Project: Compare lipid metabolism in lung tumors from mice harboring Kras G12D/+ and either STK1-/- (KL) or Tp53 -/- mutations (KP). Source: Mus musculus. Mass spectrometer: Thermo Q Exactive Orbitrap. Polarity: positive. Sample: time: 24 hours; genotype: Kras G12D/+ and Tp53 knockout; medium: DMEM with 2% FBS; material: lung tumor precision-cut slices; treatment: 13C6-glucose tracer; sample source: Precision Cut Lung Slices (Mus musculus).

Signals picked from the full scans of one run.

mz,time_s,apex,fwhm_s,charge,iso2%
586.541,790,7.9e5,4,-,-
1177.830,790,7.3e5,4,-,-
955.852,791,4.4e6,23,-,-
979.853,791,1.7e6,28,-,-
842.656,791,2.7e6,9,-,-
805.643,791,1.9e6,6,-,-
767.686,791,1.4e6,12,1,-
587.549,791,1.3e6,7,-,-
752.635,791,1.1e6,9,1,-
974.751,791,7.3e5,3,-,-
887.826,791,6.9e5,22,-,-
732.580,792,5.7e6,5,1,-
695.574,792,1.6e6,16,-,-
774.627,792,9.8e5,5,-,-
986.790,792,9.1e5,5,-,-
827.731,792,6.7e5,5,-,-
781.630,792,6.6e5,6,-,-
802.632,792,5.9e6,9,1,19
751.631,793,2.9e6,8,-,-
978.849,793,2.5e6,24,-,-
589.556,793,1.0e6,7,-,-
941.836,793,7.5e5,24,-,-
917.674,793,7.3e5,5,1,-
914.664,793,1.7e6,6,1,-
802.573,793,1.3e6,7,1,-
783.601,794,3.8e6,6,1,25
628.529,794,2.7e6,5,1,-
620.598,794,2.0e6,6,1,-
960.735,794,8.5e5,6,-,-
665.511,794,3.4e6,5,1,-
668.521,794,2.3e6,6,1,-
852.713,794,1.1e6,18,-,-
806.761,794,1.0e6,12,-,-
1013.931,794,7.2e5,22,-,-
722.681,795,6.5e6,28,1,-
643.530,795,5.9e6,6,1,-
646.540,795,5.2e6,5,1,11
822.637,795,4.9e6,12,-,-
710.572,795,4.1e6,13,1,18
827.663,795,3.7e6,9,1,39
713.582,795,3.5e6,7,-,-
625.519,795,3.3e6,6,1,-
806.646,795,1.6e6,9,-,-
998.809,795,1.6e6,11,-,-
877.725,795,1.5e6,9,-,-
874.725,795,7.9e5,14,-,-
698.630,795,7.6e5,5,-,-
891.811,795,6.5e5,13,-,-
698.255,795,4.1e6,5,1,37
1279.353,795,2.8e6,8,1,-
951.741,795,2.4e6,9,1,-
806.606,795,1.8e6,7,-,-
911.825,795,1.5e6,18,-,-
788.544,795,1.1e6,24,-,-
618.546,795,1.0e6,6,-,-
820.739,795,1.0e6,21,1,-
914.847,795,8.3e5,22,-,-
766.655,796,2.1e6,5,1,-
598.541,796,1.7e6,7,1,-
626.572,796,1.6e6,6,1,-
886.823,796,1.2e6,17,-,-
666.546,796,9.2e5,6,-,-
792.689,796,6.3e6,8,-,-
848.616,796,5.0e6,5,1,22
641.512,796,4.5e6,5,1,-
917.700,796,2.6e6,14,1,28
735.600,796,1.9e6,6,1,-
563.503,796,1.6e6,6,1,-
714.586,796,1.3e6,9,-,-
608.527,796,1.2e6,6,1,-
719.614,796,1.0e6,7,-,-
938.793,796,9.6e5,14,1,-
566.514,796,9.0e5,6,-,-
926.781,796,9.0e5,6,1,-
878.730,796,7.9e5,11,1,-
807.649,796,7.9e5,6,-,-
582.582,796,7.8e5,5,-,-
1074.773,796,7.4e5,5,1,-
905.818,797,5.9e6,27,1,18
996.802,797,5.5e6,12,-,-
619.530,797,4.8e6,6,1,-
893.674,797,4.2e6,6,1,44
772.676,797,4.2e6,5,1,36
1276.354,797,3.1e6,8,1,-
826.659,797,2.6e6,10,-,-
932.807,797,2.3e6,13,1,-
644.522,797,2.2e6,5,1,-
775.669,797,2.1e6,6,1,-
956.859,797,1.9e6,23,1,-
855.741,797,1.2e6,12,1,-
1136.804,797,1.2e6,6,1,-
1281.351,797,1.0e6,7,1,-
622.614,797,8.7e5,4,-,-
776.690,797,8.5e5,3,-,-
888.801,797,7.8e5,29,1,-
890.664,797,6.4e6,6,1,26
804.591,797,5.7e6,5,1,-
622.540,797,3.1e6,6,1,-
777.649,797,1.6e6,5,1,-
614.587,797,1.1e6,6,-,-
540.535,797,9.5e5,5,-,-
745.622,797,8.1e5,6,-,-
967.715,797,7.5e5,9,1,-
632.598,798,1.3e6,6,1,-
689.582,799,4.3e6,6,1,22
785.618,799,2.7e6,5,1,-
682.634,799,1.4e6,4,-,-
672.555,799,9.3e5,10,-,-
691.528,799,7.3e5,3,-,-
718.610,799,1.4e6,6,-,-
900.782,799,1.1e6,7,-,-
832.662,799,9.6e5,8,-,-
846.638,799,8.8e5,6,-,-
828.647,799,7.6e5,15,-,-
793.688,800,3.7e6,5,-,-
850.669,800,2.5e6,6,-,-
801.715,800,2.4e6,5,1,76
799.711,800,1.8e6,5,1,-
797.702,800,1.8e6,6,-,-
669.545,800,1.3e6,8,1,-
1574.330,800,1.2e6,4,1,52
801.686,800,2.1e6,6,1,-
792.671,800,2.1e6,5,1,-
795.696,800,1.5e6,5,1,-
630.618,801,2.3e6,6,1,-
648.629,801,1.6e6,6,1,-
805.730,801,1.1e6,7,1,-
873.689,801,8.3e5,13,-,-
1600.346,802,4.9e6,5,1,71
748.587,802,1.8e6,8,1,-
642.545,802,1.4e6,6,-,-
831.744,802,1.1e6,7,-,-
799.640,802,7.6e5,13,-,-
1593.268,803,8.3e5,3,1,77
576.571,803,6.6e6,7,1,17
851.640,803,2.8e6,9,-,-
757.595,803,1.4e6,14,-,-
956.864,803,8.4e5,3,-,-
821.734,803,8.0e5,7,-,-
791.637,804,3.6e6,9,1,-
827.731,804,3.1e6,8,1,52
823.717,804,3.0e6,7,1,102
1635.419,804,1.1e6,4,1,-
826.625,804,8.2e5,12,-,-
852.646,805,1.5e6,9,1,-
1648.344,805,8.0e5,6,1,-
793.643,805,4.8e6,8,1,-
848.651,806,1.6e6,7,1,-
827.628,806,9.5e5,8,-,-
824.615,806,3.8e6,7,1,-
874.867,806,1.3e6,14,-,-
918.705,807,1.6e6,9,-,-
758.606,807,1.4e6,10,1,-
618.546,807,1.1e6,7,1,-
871.681,807,2.3e6,8,1,-
795.649,807,1.7e6,9,1,-
608.625,807,1.2e6,6,-,-
840.649,807,6.7e5,7,-,-
883.896,807,6.5e5,11,-,-
644.562,808,1.5e6,4,-,-
926.761,808,9.2e5,9,1,-
862.826,808,3.7e6,15,-,-
806.608,808,2.9e6,7,1,-
872.859,808,1.1e6,15,-,-
649.623,808,1.1e6,4,-,-
592.560,808,7.3e5,6,-,-
938.794,808,6.4e5,15,1,-
867.843,809,6.3e6,14,1,49
866.839,809,4.2e6,16,-,-
869.674,809,4.0e6,15,1,-
800.654,809,3.1e6,13,1,23
859.815,809,3.0e6,15,1,-
902.808,809,2.6e6,26,-,-
875.871,809,2.0e6,15,1,107
873.862,809,1.9e6,10,-,-
879.882,809,1.8e6,13,1,57
903.734,809,1.6e6,8,-,-
626.635,809,1.6e6,5,-,-
874.726,809,1.4e6,10,1,-
617.644,809,1.1e6,6,-,-
934.814,809,7.9e5,9,-,-
914.849,809,7.6e5,10,-,-
593.564,809,7.1e5,6,-,-
871.715,809,7.1e5,15,-,-
901.726,810,6.5e6,10,-,-
774.601,810,4.9e6,8,1,18
570.567,810,3.6e6,6,1,-
611.624,810,3.2e6,6,1,-
560.534,810,3.0e6,5,-,-
613.631,810,2.9e6,6,1,-
601.591,810,2.8e6,5,-,-
572.524,810,2.6e6,6,1,-
609.618,810,2.5e6,5,1,-
573.577,810,2.5e6,6,-,-
615.638,810,2.3e6,6,1,-
607.611,810,2.3e6,5,1,-
648.556,810,2.0e6,6,1,-
582.608,810,1.8e6,5,-,-
603.599,810,1.7e6,4,1,103
646.549,810,1.2e6,5,-,-
777.611,810,9.3e5,6,-,-
915.851,810,8.6e5,31,1,-
940.833,810,7.3e5,3,-,-
584.614,810,7.1e5,5,-,-
594.568,810,6.4e5,5,-,-
576.587,810,5.8e6,5,1,-
564.547,810,5.6e6,5,1,-
578.594,810,5.2e6,5,1,-
566.554,810,5.1e6,6,1,-
574.581,810,4.9e6,6,-,-
591.496,810,4.5e6,5,1,-
782.607,810,4.4e6,8,1,13
908.770,810,4.1e6,16,-,-
572.574,810,4.0e6,5,-,-
580.601,810,3.9e6,5,1,-
562.540,810,3.8e6,6,-,-
594.506,810,3.2e6,5,1,-
575.584,810,3.0e6,5,-,-
599.584,810,3.0e6,5,1,-
569.514,810,2.8e6,6,1,-
561.537,810,2.5e6,5,-,-
597.578,810,2.4e6,5,1,-
563.544,810,2.4e6,6,-,-
667.528,810,1.2e6,7,-,-
606.608,810,1.1e6,4,-,-
824.705,810,9.6e5,5,-,-
803.664,810,7.5e5,8,-,-
812.618,810,7.2e5,9,-,-
607.470,810,7.1e5,4,-,-
858.753,811,6.5e6,13,1,21
819.658,811,4.8e6,9,1,40
568.561,811,4.3e6,6,1,-
595.571,811,1.4e6,5,1,-
559.530,811,1.2e6,6,-,-
856.746,811,1.1e6,12,-,-
838.632,811,1.0e6,9,-,-
836.543,811,9.3e5,70,-,-
787.605,811,6.5e5,16,-,-
900.802,811,6.7e6,29,1,-
645.545,811,2.2e6,8,-,-
558.527,811,1.5e6,6,-,-
627.565,811,9.1e5,6,-,-
789.621,811,8.9e5,7,-,-
861.823,812,5.1e6,16,-,-
792.703,812,4.7e6,5,-,-
836.698,812,1.6e6,6,1,-
871.856,812,1.5e6,29,-,-
797.654,812,1.2e6,8,-,-
744.591,812,8.7e5,10,-,-
824.653,812,5.0e6,8,1,-
793.702,812,4.5e6,16,1,-
786.683,812,1.5e6,6,-,-
624.556,812,1.4e6,6,-,-
527.504,812,1.1e6,5,-,-
822.667,812,8.6e5,8,-,-
796.716,812,7.8e5,5,-,-
624.629,812,7.2e5,5,-,-
725.397,813,4.6e6,5,-,-
844.721,813,3.4e6,13,-,-
712.588,813,1.8e6,13,-,-
509.493,813,1.3e6,6,-,-
847.626,813,6.4e5,24,-,-
852.744,814,6.4e5,15,-,-
726.400,814,1.6e6,6,-,-
642.579,814,1.4e6,6,1,-
958.786,814,7.2e5,13,-,-
830.709,815,4.6e6,5,1,13
974.751,815,3.9e6,5,1,21
836.728,815,3.7e6,5,1,40
909.773,815,2.8e6,15,-,-
668.655,815,1.5e6,5,1,-
843.717,815,5.9e6,13,-,-
861.682,815,5.0e6,7,1,22
845.723,815,1.8e6,13,1,28
650.644,815,1.5e6,5,-,-
855.741,815,1.5e6,23,-,-
579.583,815,7.6e5,7,-,-
850.669,816,2.5e6,8,1,-
748.528,816,6.9e5,30,-,-
800.617,816,5.5e6,8,1,16
833.711,816,4.5e6,6,1,-
885.811,816,1.4e6,29,-,-
910.776,816,9.6e5,14,-,-
713.591,816,9.3e5,10,-,-
812.698,817,2.0e6,6,-,-
568.530,817,9.2e5,9,-,-
761.588,817,7.8e5,11,-,-
625.519,817,6.1e6,6,1,-
647.501,817,1.9e6,6,1,-
780.672,817,7.5e5,5,-,-
848.616,817,6.6e5,8,-,-
806.709,818,1.1e6,6,-,-
715.597,818,7.2e5,12,-,-
832.241,818,3.0e6,5,1,58
798.682,818,2.4e6,5,1,-
835.717,818,1.0e6,7,-,-
1502.354,818,9.8e5,7,-,-
999.812,818,6.5e5,21,-,-
951.741,819,3.6e6,30,-,-
617.512,819,3.4e6,7,1,14
598.540,819,2.7e6,6,1,-
862.745,819,1.7e6,6,1,-
826.669,819,1.5e6,10,1,-
795.706,819,1.1e6,6,-,-
625.600,819,9.1e5,6,-,-
590.564,819,8.2e5,5,-,-
619.580,819,7.1e5,5,-,-
621.587,819,6.7e5,6,-,-
1504.360,819,6.6e5,5,-,-
859.727,819,5.0e6,6,-,-
596.598,819,4.4e6,5,1,17
1314.203,819,3.5e6,5,1,50
878.760,819,3.4e6,20,1,-
620.522,819,3.3e6,6,1,-
595.530,819,2.8e6,6,1,16
705.662,819,2.7e6,6,1,-
684.569,819,2.5e6,6,1,-
856.724,819,1.6e6,6,1,-
724.645,819,1.2e6,5,1,-
588.556,819,9.3e5,5,-,-
627.607,819,9.3e5,5,-,-
1523.335,819,8.7e5,6,-,-
1263.119,819,7.7e5,3,1,-
773.654,819,7.4e5,6,-,-
610.592,820,2.4e6,6,1,-
624.597,820,7.7e5,4,-,-
623.594,820,7.5e5,5,-,-
1575.365,820,6.6e5,4,-,-
1292.221,821,3.6e6,5,1,50
876.660,821,9.8e5,24,-,-
860.730,821,2.3e6,8,1,-
648.556,821,1.5e6,6,-,-
592.570,821,8.0e5,7,-,-
634.623,821,6.6e5,5,-,-
890.663,822,8.1e5,8,1,-
845.674,822,4.3e6,10,1,36
640.624,822,2.6e6,6,1,-
535.509,822,2.2e6,8,-,-
874.632,822,1.0e6,7,1,-
1524.336,822,9.3e5,6,1,-
831.754,822,6.6e5,7,-,-
821.722,823,3.9e6,9,1,40
884.806,823,2.2e6,32,-,-
825.735,823,1.6e6,6,-,-
968.719,823,9.8e5,20,-,-
1501.349,823,7.8e5,7,-,-
864.647,823,7.7e5,10,-,-
824.617,823,2.9e6,6,1,-
553.519,823,2.2e6,8,1,-
950.819,823,2.0e6,24,1,-
688.577,823,1.6e6,5,-,-
827.740,823,1.3e6,8,-,-
864.709,823,9.1e5,10,-,-
823.667,824,3.6e6,7,1,-
691.527,824,1.2e6,6,-,-
829.747,824,1.0e6,8,1,-
536.512,824,1.0e6,9,-,-
672.555,824,8.4e5,4,-,-
631.548,824,7.4e5,15,-,-
623.501,825,4.6e6,6,1,-
669.545,825,2.1e6,5,1,-
916.679,825,2.1e6,9,-,-
868.722,825,1.1e6,12,-,-
953.747,825,1.0e6,29,-,-
919.688,825,9.1e5,7,-,-
826.737,825,6.4e5,8,-,-
929.818,825,5.5e6,20,1,15
570.546,825,2.2e6,9,1,-
918.736,825,7.6e5,10,-,-
590.587,826,2.2e6,6,1,-
858.792,826,9.4e5,19,1,-
933.769,826,9.1e5,14,-,-
694.537,826,7.7e5,5,-,-
1052.789,826,7.2e5,5,-,-
807.705,826,6.4e5,8,-,-
609.524,826,1.3e6,5,1,-
917.681,826,1.2e6,8,-,-
938.849,826,1.0e6,25,-,-
781.702,826,7.6e5,12,-,-
649.517,827,4.6e6,6,1,-
829.707,827,3.7e6,13,1,-
622.614,827,3.7e6,7,1,14
866.664,827,2.8e6,7,1,-
668.561,827,2.8e6,6,1,-
630.544,827,1.6e6,18,-,-
867.718,827,1.6e6,12,-,-
608.598,827,1.5e6,6,1,-
849.683,827,1.5e6,7,1,-
939.852,827,1.5e6,14,1,81
654.597,827,1.0e6,5,-,-
962.757,827,8.5e5,5,1,-
914.724,827,7.9e5,14,-,-
665.491,827,7.1e5,5,-,-
825.675,827,7.1e5,8,-,-
850.633,827,6.3e6,6,1,18
893.700,827,3.4e6,14,-,-
660.558,827,1.7e6,7,1,-
967.716,827,1.2e6,22,-,-
688.621,827,1.1e6,5,1,-
745.693,827,9.5e5,13,-,-
